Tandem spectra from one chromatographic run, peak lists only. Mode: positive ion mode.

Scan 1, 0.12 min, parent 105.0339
{53.039, 15}
{58.066, 4}
{77.039, 4}
{79.055, 100}
{88.040, 2}
{88.072, 4}
{95.050, 14}
{103.055, 3}
{103.095, 4}
{105.034, 14}

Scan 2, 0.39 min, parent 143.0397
{55.055, 3}
{55.935, 5}
{56.943, 72}
{60.987, 3}
{72.938, 51}
{74.953, 8}
{84.960, 23}
{88.932, 4}
{89.940, 3}
{90.948, 13}
{97.969, 12}
{98.060, 4}
{113.964, 100}
{114.966, 3}
{116.972, 10}
{118.943, 7}
{118.969, 5}
{120.024, 6}
{121.966, 4}
{122.019, 16}
{130.966, 5}
{131.974, 8}

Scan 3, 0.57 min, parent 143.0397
{55.935, 4}
{56.943, 73}
{60.987, 3}
{72.938, 47}
{74.953, 9}
{82.942, 4}
{84.960, 26}
{88.932, 4}
{89.940, 4}
{90.948, 14}
{97.969, 11}
{98.060, 4}
{113.964, 100}
{114.966, 3}
{116.973, 7}
{118.943, 8}
{118.963, 3}
{118.968, 3}
{120.024, 9}
{122.019, 23}
{130.966, 5}
{131.974, 8}

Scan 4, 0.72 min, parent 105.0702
{53.039, 5}
{56.965, 5}
{58.066, 100}
{59.069, 4}
{60.045, 10}
{60.081, 5}
{60.958, 6}
{60.987, 5}
{61.040, 5}
{72.010, 2}
{75.010, 3}
{78.998, 7}
{79.055, 10}
{82.005, 3}
{84.016, 3}
{86.060, 7}
{86.097, 3}
{88.076, 3}
{95.049, 4}
{97.008, 9}
{103.132, 3}
{105.070, 9}

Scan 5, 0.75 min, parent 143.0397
{55.935, 4}
{56.943, 80}
{60.987, 5}
{72.938, 48}
{74.953, 7}
{78.998, 4}
{80.946, 5}
{82.943, 7}
{84.960, 31}
{88.933, 5}
{90.948, 15}
{97.969, 11}
{98.060, 4}
{113.964, 100}
{116.973, 7}
{118.943, 7}
{118.963, 6}
{120.024, 9}
{121.966, 4}
{122.019, 25}
{130.966, 5}
{131.974, 9}

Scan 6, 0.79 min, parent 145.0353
{56.966, 4}
{60.987, 11}
{62.930, 4}
{70.066, 3}
{78.998, 7}
{84.960, 63}
{91.055, 4}
{98.061, 7}
{98.097, 5}
{98.987, 6}
{99.044, 5}
{102.971, 5}
{104.009, 11}
{116.972, 10}
{118.065, 12}
{118.968, 7}
{120.024, 4}
{121.966, 10}
{122.019, 100}
{123.964, 3}
{124.015, 8}
{143.034, 4}

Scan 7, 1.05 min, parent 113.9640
{57.034, 2}
{67.055, 4}
{68.050, 5}
{69.034, 13}
{69.071, 15}
{70.029, 2}
{70.066, 2}
{70.942, 3}
{71.050, 2}
{71.941, 3}
{72.938, 100}
{73.938, 2}
{74.938, 3}
{79.055, 11}
{85.065, 2}
{89.002, 6}
{90.948, 18}
{96.081, 9}
{97.065, 4}
{112.040, 2}
{113.964, 13}

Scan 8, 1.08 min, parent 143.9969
{56.943, 41}
{60.987, 13}
{72.938, 26}
{74.953, 4}
{78.998, 9}
{82.942, 4}
{84.960, 60}
{90.948, 9}
{97.008, 5}
{98.060, 7}
{98.987, 6}
{102.970, 5}
{104.009, 9}
{113.964, 45}
{114.966, 4}
{116.973, 10}
{118.943, 4}
{118.963, 6}
{120.024, 14}
{121.966, 8}
{122.019, 100}
{141.978, 6}

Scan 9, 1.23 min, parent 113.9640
{55.055, 2}
{56.966, 2}
{67.055, 4}
{68.050, 5}
{69.034, 13}
{69.071, 16}
{70.029, 3}
{70.066, 2}
{70.942, 2}
{71.050, 2}
{72.938, 100}
{74.938, 4}
{79.055, 12}
{85.065, 2}
{89.002, 5}
{90.948, 16}
{96.081, 8}
{97.065, 5}
{113.964, 15}

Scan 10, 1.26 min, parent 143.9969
{56.943, 38}
{56.966, 4}
{60.987, 9}
{72.938, 21}
{78.998, 6}
{82.942, 5}
{84.960, 57}
{90.948, 6}
{97.008, 5}
{97.969, 4}
{98.060, 7}
{98.987, 5}
{104.009, 8}
{113.964, 38}
{114.966, 4}
{116.973, 9}
{118.065, 4}
{118.963, 4}
{120.024, 12}
{121.966, 10}
{122.019, 100}
{141.978, 5}

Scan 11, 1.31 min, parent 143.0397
{55.935, 5}
{56.943, 72}
{60.987, 4}
{72.938, 54}
{74.953, 7}
{80.946, 6}
{82.942, 8}
{84.960, 32}
{88.932, 5}
{89.940, 3}
{90.948, 16}
{97.969, 10}
{98.060, 5}
{113.964, 100}
{116.966, 4}
{116.973, 5}
{118.943, 6}
{118.962, 8}
{120.024, 9}
{122.019, 28}
{130.967, 6}
{131.974, 8}

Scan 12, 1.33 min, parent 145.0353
{56.966, 4}
{60.987, 11}
{71.050, 3}
{78.998, 7}
{84.960, 62}
{91.055, 3}
{97.008, 3}
{98.060, 5}
{98.097, 3}
{98.987, 6}
{99.044, 5}
{104.009, 10}
{116.973, 8}
{118.065, 13}
{118.967, 4}
{120.024, 4}
{121.966, 8}
{122.019, 100}
{123.023, 4}
{123.964, 3}
{124.015, 8}
{143.034, 3}

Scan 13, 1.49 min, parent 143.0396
{55.935, 4}
{56.943, 74}
{60.987, 5}
{72.938, 53}
{74.953, 8}
{78.998, 4}
{80.946, 6}
{82.942, 8}
{84.960, 29}
{88.932, 4}
{90.948, 15}
{97.969, 11}
{98.060, 4}
{113.964, 100}
{116.965, 5}
{116.973, 5}
{118.943, 7}
{118.962, 8}
{120.024, 12}
{122.019, 29}
{130.966, 6}
{131.974, 10}

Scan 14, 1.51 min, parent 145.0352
{56.965, 4}
{60.987, 12}
{62.930, 3}
{78.997, 6}
{84.045, 3}
{84.960, 61}
{91.055, 3}
{97.008, 3}
{98.060, 4}
{98.987, 6}
{99.044, 3}
{102.971, 3}
{104.009, 10}
{116.972, 7}
{118.065, 11}
{118.968, 5}
{120.024, 4}
{121.966, 7}
{122.019, 100}
{123.964, 3}
{124.015, 8}
{143.034, 3}

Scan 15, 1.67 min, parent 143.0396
{55.935, 4}
{56.943, 79}
{60.987, 4}
{72.938, 53}
{74.953, 7}
{80.946, 7}
{82.942, 6}
{84.960, 31}
{88.932, 4}
{90.948, 15}
{97.969, 10}
{98.060, 4}
{99.948, 4}
{104.009, 3}
{113.964, 100}
{116.973, 6}
{118.943, 9}
{118.962, 9}
{120.024, 12}
{122.019, 26}
{130.966, 6}
{131.974, 10}

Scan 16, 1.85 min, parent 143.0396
{55.935, 5}
{56.943, 74}
{60.987, 4}
{72.938, 52}
{74.953, 8}
{80.946, 6}
{82.942, 7}
{84.960, 29}
{88.932, 3}
{89.940, 3}
{90.948, 14}
{97.969, 12}
{98.060, 4}
{113.964, 100}
{116.966, 4}
{116.973, 5}
{118.943, 7}
{118.962, 9}
{120.024, 9}
{122.019, 31}
{130.967, 7}
{131.974, 10}

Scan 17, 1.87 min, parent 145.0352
{56.965, 5}
{60.987, 9}
{70.066, 2}
{78.998, 6}
{84.960, 61}
{85.029, 3}
{91.054, 4}
{98.061, 5}
{98.097, 4}
{98.987, 6}
{99.044, 4}
{102.970, 4}
{104.009, 9}
{116.973, 7}
{118.065, 11}
{118.968, 5}
{120.024, 3}
{121.967, 6}
{122.019, 100}
{123.023, 3}
{124.015, 8}

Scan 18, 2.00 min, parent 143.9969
{56.943, 14}
{60.987, 12}
{69.922, 3}
{72.938, 10}
{78.998, 7}
{82.942, 2}
{84.960, 33}
{90.948, 4}
{97.008, 3}
{98.060, 4}
{98.987, 4}
{99.044, 2}
{102.014, 3}
{104.009, 9}
{113.964, 17}
{116.972, 3}
{118.065, 3}
{118.963, 3}
{120.024, 11}
{121.966, 7}
{122.019, 100}
{141.979, 3}

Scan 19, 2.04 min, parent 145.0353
{56.966, 2}
{60.987, 10}
{78.998, 7}
{84.960, 33}
{91.055, 3}
{97.008, 4}
{98.060, 4}
{98.097, 3}
{98.987, 4}
{102.971, 2}
{104.009, 10}
{118.065, 8}
{120.024, 3}
{121.967, 6}
{122.019, 100}
{123.964, 3}
{124.015, 7}

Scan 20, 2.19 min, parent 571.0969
{293.013, 19}
{301.072, 100}
{302.075, 15}
{303.069, 2}

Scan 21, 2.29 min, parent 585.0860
{70.066, 6}
{72.081, 3}
{84.045, 2}
{84.081, 6}
{86.097, 5}
{108.045, 3}
{110.072, 3}
{120.081, 3}
{129.102, 3}
{136.076, 2}
{156.011, 4}
{301.072, 100}
{302.076, 13}
{303.071, 4}
{307.003, 8}
{314.995, 22}
{525.289, 3}
{583.293, 8}

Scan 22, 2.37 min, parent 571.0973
{89.060, 3}
{293.013, 19}
{301.072, 100}
{302.075, 12}
{303.070, 2}
{569.313, 2}

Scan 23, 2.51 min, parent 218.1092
{127.050, 3}
{202.078, 13}
{203.085, 49}
{204.089, 8}
{215.085, 3}
{216.092, 3}
{218.108, 100}

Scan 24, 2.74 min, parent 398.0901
{84.960, 2}
{212.107, 2}
{258.080, 14}
{268.096, 8}
{274.076, 8}
{276.090, 10}
{280.064, 2}
{292.085, 4}
{298.074, 51}
{299.077, 10}
{310.075, 4}
{316.085, 76}
{317.088, 12}
{328.085, 5}
{334.095, 11}
{339.102, 12}
{342.064, 5}
{360.074, 3}
{370.059, 7}
{398.090, 100}

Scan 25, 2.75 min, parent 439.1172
{84.960, 4}
{258.080, 11}
{268.096, 5}
{274.074, 5}
{276.091, 8}
{298.074, 45}
{299.077, 8}
{316.085, 53}
{317.088, 7}
{328.085, 5}
{334.095, 5}
{339.100, 7}
{342.064, 4}
{360.076, 3}
{370.061, 7}
{398.091, 100}
{399.094, 23}
{416.101, 8}
{439.117, 5}

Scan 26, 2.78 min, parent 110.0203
{77.999, 19}
{78.999, 16}
{87.004, 37}
{88.005, 100}
{89.002, 14}
{97.010, 19}
{98.008, 4}
{98.014, 3}

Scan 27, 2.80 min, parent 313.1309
{184.112, 6}
{212.107, 13}
{268.096, 100}
{269.100, 10}
{286.107, 7}

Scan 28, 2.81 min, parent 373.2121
{57.071, 7}
{59.061, 13}
{60.056, 24}
{60.082, 100}
{61.085, 2}
{69.071, 5}
{71.086, 4}
{81.070, 4}
{95.086, 4}
{212.107, 5}
{255.232, 6}
{268.096, 86}
{268.263, 58}
{269.100, 12}
{269.267, 14}
{286.107, 12}
{314.138, 18}
{315.141, 2}
{333.065, 2}
{333.112, 8}
{356.095, 4}

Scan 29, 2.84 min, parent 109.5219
{77.999, 19}
{78.999, 15}
{87.004, 28}
{88.005, 100}
{97.010, 19}
{98.014, 2}

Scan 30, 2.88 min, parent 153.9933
{71.941, 25}
{72.938, 72}
{78.999, 9}
{79.997, 6}
{88.005, 57}
{89.002, 41}
{90.001, 6}
{90.948, 11}
{97.010, 8}
{98.008, 7}
{100.015, 9}
{109.102, 5}
{111.021, 30}
{111.969, 6}
{112.018, 27}
{112.967, 24}
{113.964, 100}
{115.964, 20}
{117.960, 11}
{131.974, 11}
{133.975, 9}
{135.970, 6}

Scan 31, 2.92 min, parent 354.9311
{184.112, 9}
{212.107, 15}
{213.110, 3}
{218.868, 10}
{219.868, 2}
{258.080, 3}
{268.096, 100}
{269.100, 23}
{270.103, 3}
{286.107, 13}
{287.109, 3}
{298.074, 9}
{305.080, 8}
{308.899, 7}
{316.085, 13}
{319.096, 7}
{331.915, 3}
{333.111, 46}
{334.117, 4}
{342.117, 9}
{353.097, 5}
{353.185, 6}

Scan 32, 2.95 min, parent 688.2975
{70.066, 5}
{72.081, 2}
{86.097, 9}
{336.120, 87}
{337.123, 16}
{375.167, 100}
{376.170, 21}

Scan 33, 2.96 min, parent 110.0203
{77.999, 12}
{78.999, 14}
{79.997, 5}
{87.004, 28}
{88.005, 100}
{89.002, 16}
{97.010, 17}
{98.007, 3}
{98.014, 2}

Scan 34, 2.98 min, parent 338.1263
{308.089, 3}
{309.092, 2}
{336.120, 100}
{338.126, 16}

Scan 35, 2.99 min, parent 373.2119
{57.071, 5}
{59.061, 15}
{60.056, 17}
{60.081, 100}
{61.085, 4}
{67.055, 2}
{69.070, 3}
{71.086, 3}
{81.070, 3}
{83.086, 3}
{88.076, 6}
{95.086, 2}
{212.106, 5}
{268.096, 81}
{268.262, 11}
{269.100, 13}
{283.263, 7}
{286.107, 10}
{314.138, 18}
{315.141, 4}
{356.095, 2}
{371.277, 6}

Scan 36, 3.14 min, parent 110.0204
{77.999, 9}
{79.000, 16}
{87.004, 18}
{88.005, 100}
{89.002, 16}
{89.008, 2}
{97.010, 18}
{98.014, 4}

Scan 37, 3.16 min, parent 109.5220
{69.045, 4}
{77.999, 8}
{79.000, 16}
{87.004, 24}
{88.005, 100}
{97.010, 17}
{98.014, 5}

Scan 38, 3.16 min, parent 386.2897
{57.070, 5}
{67.055, 4}
{74.097, 44}
{81.070, 10}
{97.065, 5}
{137.008, 18}
{153.003, 58}
{155.019, 31}
{162.040, 4}
{171.014, 100}
{172.014, 5}
{178.035, 4}
{194.030, 15}
{229.108, 4}
{249.133, 14}
{251.150, 11}
{267.144, 19}
{268.097, 36}
{314.137, 8}
{345.264, 6}
{363.274, 22}
{386.293, 9}

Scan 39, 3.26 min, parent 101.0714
{55.055, 4}
{56.050, 4}
{57.071, 3}
{58.066, 4}
{59.061, 100}
{60.045, 11}
{60.064, 2}
{72.045, 2}
{74.097, 4}
{82.066, 2}
{83.013, 2}
{83.086, 3}
{85.029, 3}
{87.068, 6}
{99.056, 4}
{101.071, 6}

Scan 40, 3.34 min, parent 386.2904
{55.055, 2}
{69.071, 3}
{83.086, 4}
{95.086, 4}
{137.009, 18}
{153.003, 59}
{154.003, 7}
{155.019, 24}
{162.040, 7}
{171.014, 100}
{172.014, 8}
{178.035, 9}
{194.030, 16}
{249.133, 9}
{251.149, 9}
{267.144, 16}
{274.165, 6}
{338.342, 7}
{345.265, 6}
{363.274, 29}
{364.276, 7}
{386.288, 4}

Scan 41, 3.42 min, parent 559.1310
{55.930, 2}
{62.985, 2}
{80.948, 3}
{91.058, 2}
{97.102, 2}
{107.087, 2}
{107.898, 2}
{132.994, 2}
{380.852, 2}
{420.958, 2}
{421.271, 2}
{559.131, 100}

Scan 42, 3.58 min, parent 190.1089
{66.035, 19}
{67.030, 19}
{80.050, 17}
{81.045, 18}
{83.061, 16}
{107.061, 58}
{108.056, 35}
{109.076, 24}
{110.072, 41}
{111.080, 22}
{122.072, 30}
{135.117, 24}
{147.067, 18}
{148.087, 82}
{149.023, 19}
{149.082, 100}
{150.089, 24}
{150.103, 19}
{151.098, 18}
{172.087, 21}
{173.082, 33}
{190.110, 91}

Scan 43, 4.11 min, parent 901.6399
{64.978, 3}
{66.028, 3}
{229.278, 3}
{278.805, 2}
{279.990, 2}
{311.293, 4}
{403.442, 3}
{462.002, 2}
{879.610, 3}
{901.640, 100}

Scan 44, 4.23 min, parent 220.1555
{56.050, 41}
{59.061, 36}
{68.050, 50}
{70.066, 51}
{83.061, 38}
{85.076, 37}
{95.061, 58}
{97.077, 53}
{109.076, 63}
{110.072, 96}
{111.092, 69}
{112.087, 85}
{134.071, 38}
{136.087, 90}
{137.082, 100}
{138.103, 63}
{151.097, 36}
{161.081, 52}
{177.113, 52}
{178.109, 65}
{179.093, 57}
{220.154, 63}

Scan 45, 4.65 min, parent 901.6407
{115.895, 2}
{546.714, 2}
{627.454, 2}
{901.640, 100}

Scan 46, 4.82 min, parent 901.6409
{64.978, 1}
{81.070, 2}
{96.961, 1}
{124.848, 1}
{126.990, 2}
{128.897, 1}
{325.188, 2}
{327.078, 1}
{362.157, 1}
{443.223, 2}
{643.141, 2}
{744.475, 2}
{901.638, 100}

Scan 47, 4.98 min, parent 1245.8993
{103.919, 1}
{106.923, 1}
{173.068, 1}
{229.001, 1}
{523.165, 1}
{596.850, 2}
{967.360, 1}
{1030.634, 2}
{1131.843, 2}
{1132.098, 2}
{1245.897, 100}

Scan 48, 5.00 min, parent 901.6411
{64.978, 1}
{69.895, 1}
{70.999, 2}
{81.070, 2}
{131.940, 1}
{134.955, 1}
{337.678, 1}
{901.639, 100}

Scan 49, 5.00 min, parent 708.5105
{57.071, 60}
{66.960, 7}
{73.029, 5}
{176.824, 6}
{251.046, 7}
{327.078, 100}
{328.082, 27}
{383.140, 43}
{384.143, 26}
{416.196, 6}
{439.203, 80}
{440.204, 26}
{495.264, 81}
{496.269, 44}
{551.331, 8}
{552.330, 10}
{607.392, 55}
{608.393, 29}
{663.452, 42}
{664.457, 27}

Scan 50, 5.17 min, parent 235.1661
{56.050, 38}
{59.061, 29}
{70.066, 43}
{83.061, 34}
{85.076, 29}
{95.061, 36}
{97.076, 39}
{98.072, 29}
{109.076, 48}
{110.072, 67}
{111.092, 51}
{112.087, 51}
{122.071, 47}
{124.087, 60}
{136.087, 44}
{138.102, 33}
{148.087, 40}
{149.082, 45}
{150.102, 39}
{151.098, 40}
{177.114, 29}
{235.168, 100}

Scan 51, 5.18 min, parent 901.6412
{79.940, 1}
{118.091, 1}
{640.656, 1}
{686.568, 1}
{901.640, 100}

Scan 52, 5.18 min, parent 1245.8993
{248.251, 1}
{268.715, 1}
{273.739, 1}
{346.190, 1}
{563.013, 1}
{919.789, 1}
{1131.874, 4}
{1245.896, 100}

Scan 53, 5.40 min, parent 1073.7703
{518.396, 1}
{1073.767, 100}

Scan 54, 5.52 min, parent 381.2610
{64.978, 2}
{89.060, 3}
{90.977, 9}
{131.027, 2}
{171.063, 25}
{173.079, 6}
{174.032, 2}
{184.889, 8}
{218.867, 2}
{339.157, 3}
{381.261, 100}

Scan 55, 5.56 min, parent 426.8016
{57.071, 4}
{64.978, 8}
{81.932, 4}
{90.977, 100}
{174.051, 4}
{184.889, 21}
{190.904, 5}
{253.294, 4}
{260.837, 4}
{309.959, 4}
{311.296, 7}
{357.147, 8}
{425.291, 8}

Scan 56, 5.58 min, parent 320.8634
{90.977, 3}
{91.055, 3}
{182.895, 2}
{184.889, 100}
{185.889, 11}
{213.113, 2}
{252.876, 26}
{253.876, 3}
{319.135, 2}
{319.166, 28}

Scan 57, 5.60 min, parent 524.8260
{64.978, 3}
{90.977, 7}
{182.894, 4}
{184.889, 100}
{185.889, 13}
{252.876, 33}
{253.877, 4}
{320.863, 44}
{321.864, 6}
{388.850, 10}

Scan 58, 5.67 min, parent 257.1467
{55.055, 4}
{57.071, 10}
{58.066, 5}
{69.071, 4}
{71.086, 4}
{74.097, 11}
{74.938, 4}
{81.070, 6}
{83.086, 3}
{95.086, 4}
{107.086, 3}
{115.964, 16}
{116.972, 6}
{117.960, 4}
{139.988, 5}
{140.068, 100}
{141.072, 6}
{210.883, 7}
{233.900, 17}
{235.895, 5}
{239.157, 6}
{257.144, 16}

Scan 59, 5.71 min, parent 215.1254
{57.070, 3}
{92.904, 24}
{94.900, 8}
{95.085, 3}
{98.961, 4}
{115.964, 5}
{116.972, 14}
{118.967, 3}
{125.964, 4}
{132.929, 4}
{133.930, 100}
{135.926, 42}
{149.969, 4}
{151.941, 55}
{151.965, 3}
{153.937, 24}
{172.096, 4}
{172.985, 3}
{174.957, 38}
{174.980, 4}
{176.953, 18}
{215.126, 27}

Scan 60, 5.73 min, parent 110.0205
{77.999, 21}
{79.000, 16}
{79.997, 2}
{86.007, 6}
{87.004, 34}
{88.005, 100}
{89.002, 16}
{97.010, 22}
{100.014, 2}

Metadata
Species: Mus musculus
Mass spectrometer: Q Exactive
Study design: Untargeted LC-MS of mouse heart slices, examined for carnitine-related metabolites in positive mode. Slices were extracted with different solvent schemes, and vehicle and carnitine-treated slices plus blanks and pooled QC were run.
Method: C8 column, positive mode, Q Exactive
Run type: standard
Title: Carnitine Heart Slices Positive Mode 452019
